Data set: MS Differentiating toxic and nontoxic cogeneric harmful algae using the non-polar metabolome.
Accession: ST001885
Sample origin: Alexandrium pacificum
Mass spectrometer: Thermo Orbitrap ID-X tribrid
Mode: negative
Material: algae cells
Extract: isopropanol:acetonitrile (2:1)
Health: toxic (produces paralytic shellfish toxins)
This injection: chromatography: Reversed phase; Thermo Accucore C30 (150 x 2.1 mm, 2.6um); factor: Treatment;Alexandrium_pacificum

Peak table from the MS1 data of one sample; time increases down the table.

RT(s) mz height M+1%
105 457.318 1.6e5 -
105 226.995 1.0e5 -
105 559.312 4.5e5 35
105 381.243 4.0e5 29
105 339.254 3.5e5 23
105 703.439 3.1e5 50
105 666.386 2.5e5 38
105 421.220 1.7e5 -
105 608.243 1.4e5 -
105 173.435 1.3e5 -
105 673.414 1.1e5 -
106 504.147 1.2e5 -
106 577.301 2.9e5 41
106 259.002 1.2e5 -
106 577.284 1.1e5 -
107 712.947 6.5e5 14
107 369.301 6.3e5 28
107 250.145 2.7e5 15
107 168.836 2.4e5 -
107 172.830 2.2e5 -
107 653.301 1.1e5 -
107 172.832 1.1e5 -
107 447.221 1.0e5 -
107 1053.511 1.0e5 -
107 200.859 9.8e4 -
108 385.296 3.6e5 -
108 353.215 1.8e5 -
108 805.326 1.1e5 -
108 520.350 5.2e5 23
108 170.833 3.0e5 -
108 691.349 2.5e5 49
108 611.356 1.1e5 -
109 311.259 1.9e5 -
109 174.829 1.1e5 -
109 523.350 1.1e5 -
109 481.258 1.4e5 -
109 509.349 1.2e5 -
110 353.215 3.1e5 31
110 449.236 2.2e5 -
110 379.285 1.4e5 -
110 719.365 1.2e5 -
110 1565.964 1.0e5 -
110 741.260 9.9e4 -
110 443.338 9.8e4 -
110 515.266 9.7e4 -
110 506.162 2.3e5 -
110 909.449 1.9e5 50
110 608.380 1.6e5 -
110 453.323 1.5e5 41
110 373.010 1.3e5 -
110 422.240 1.3e5 -
111 423.236 3.4e5 29
111 341.269 2.7e5 20
111 507.274 2.1e5 -
111 299.099 1.3e5 -
111 553.376 1.2e5 -
111 159.975 3.2e5 -
111 469.354 3.0e5 -
111 409.238 1.7e5 26
111 784.994 1.6e5 -
111 458.236 1.4e5 -
111 539.360 1.2e5 -
111 733.394 1.2e5 -
111 571.385 1.0e5 -
112 313.239 2.7e5 22
112 706.473 2.3e5 -
112 418.263 1.9e5 -
112 483.333 1.7e5 32
112 156.981 1.4e5 -
112 795.417 1.3e5 -
112 485.283 1.2e5 -
112 527.360 1.1e5 -
112 397.169 9.8e4 -
112 449.164 2.7e5 31
112 395.244 1.4e5 -
112 861.434 1.4e5 46
112 537.017 9.8e4 -
113 297.244 6.4e5 21
113 395.153 2.7e5 22
113 474.344 2.0e5 26
113 303.200 1.8e5 -
113 257.213 1.7e5 -
113 826.460 1.2e5 -
113 1049.533 1.1e5 -
113 457.354 1.1e5 -
113 637.372 1.1e5 -
114 869.548 4.8e5 63
114 874.605 2.7e5 56
114 428.289 2.5e5 -
114 411.242 1.2e5 -
114 387.173 9.8e4 -
114 859.520 1.3e5 50
114 382.304 1.0e5 -
115 823.543 4.7e5 36
115 919.414 2.1e5 59
115 477.126 2.1e5 -
115 638.367 1.2e5 -
115 424.156 1.1e5 -
115 699.357 1.0e5 -
115 427.286 6.6e5 -
115 353.269 4.5e5 21
115 491.194 1.3e5 -
115 717.408 1.2e5 -
115 635.435 1.2e5 -
116 383.223 2.1e5 -
116 397.238 2.0e5 -
116 264.161 1.4e5 -
116 717.396 1.1e5 -
116 373.111 4.3e5 -
116 483.274 3.1e5 20
116 672.185 2.7e5 27
116 737.172 2.0e5 -
116 425.270 1.2e5 -
116 963.386 1.0e5 -
117 536.345 3.7e5 33
117 897.372 3.6e5 55
117 822.440 2.5e5 -
117 439.286 1.8e5 -
117 327.254 1.8e5 -
117 402.114 1.6e5 -
117 537.381 1.3e5 -
117 1159.555 3.4e5 -
117 583.385 1.1e5 -
118 1158.551 2.8e5 -
118 543.334 1.3e5 -
119 451.343 3.5e5 45
119 828.567 2.3e5 77
119 559.327 2.1e5 -
119 821.436 5.2e5 -
119 716.393 2.7e5 87
119 588.375 1.7e5 33
119 417.211 1.6e5 41
119 519.370 1.1e5 -
119 641.427 1.0e5 -
120 509.290 4.6e5 39
120 411.312 4.5e5 25
120 476.302 3.2e5 27
120 271.228 1.8e5 -
120 495.334 1.3e5 -
120 156.066 1.1e5 -
120 430.297 9.8e4 -
120 429.286 2.6e5 -
120 1091.719 2.0e5 69
120 699.381 1.7e5 49
120 759.501 1.7e5 -
120 369.243 1.1e5 -
120 523.348 1.0e5 -
121 1513.099 5.4e5 91
121 1654.089 1.8e5 113
121 648.344 1.2e5 -
121 449.252 1.0e5 -
121 524.337 5.5e5 25
121 381.231 2.8e5 28
121 421.260 1.4e5 -
121 720.400 9.8e4 -
122 735.501 2.3e5 -
122 736.505 1.8e5 -
122 629.348 1.5e5 -
122 664.323 1.1e5 -
122 512.300 1.0e5 -
122 594.385 6.5e5 26
122 709.384 3.1e5 46
122 397.260 1.1e5 -
122 479.338 1.0e5 -
123 505.303 5.9e5 28
123 333.220 4.6e5 -
123 484.373 2.0e5 -
123 618.385 1.7e5 36
123 583.327 1.5e5 -
123 335.217 1.4e5 -
123 331.204 1.3e5 -
124 580.339 2.2e5 29
124 440.347 1.9e5 -
124 425.252 1.8e5 -
124 341.004 1.5e5 -
124 1365.976 1.2e5 -
124 470.358 1.1e5 -
124 241.011 1.1e5 -
124 949.481 1.0e5 -
124 413.327 3.6e5 -
124 789.331 2.9e5 52
124 386.197 2.0e5 -
124 428.302 1.6e5 -
124 409.227 1.6e5 -
124 734.186 1.3e5 -
124 368.289 1.1e5 -
124 888.485 1.1e5 -
125 383.328 3.6e5 27
125 560.380 3.5e5 29
125 451.180 1.4e5 -
125 341.306 1.1e5 -
125 756.491 9.8e4 -
125 425.258 6.2e5 23
125 375.127 5.7e5 21
125 661.485 3.3e5 -
125 395.259 3.0e5 29
125 407.317 2.7e5 -
125 375.236 2.6e5 -
125 275.202 2.4e5 -
125 676.415 2.1e5 -
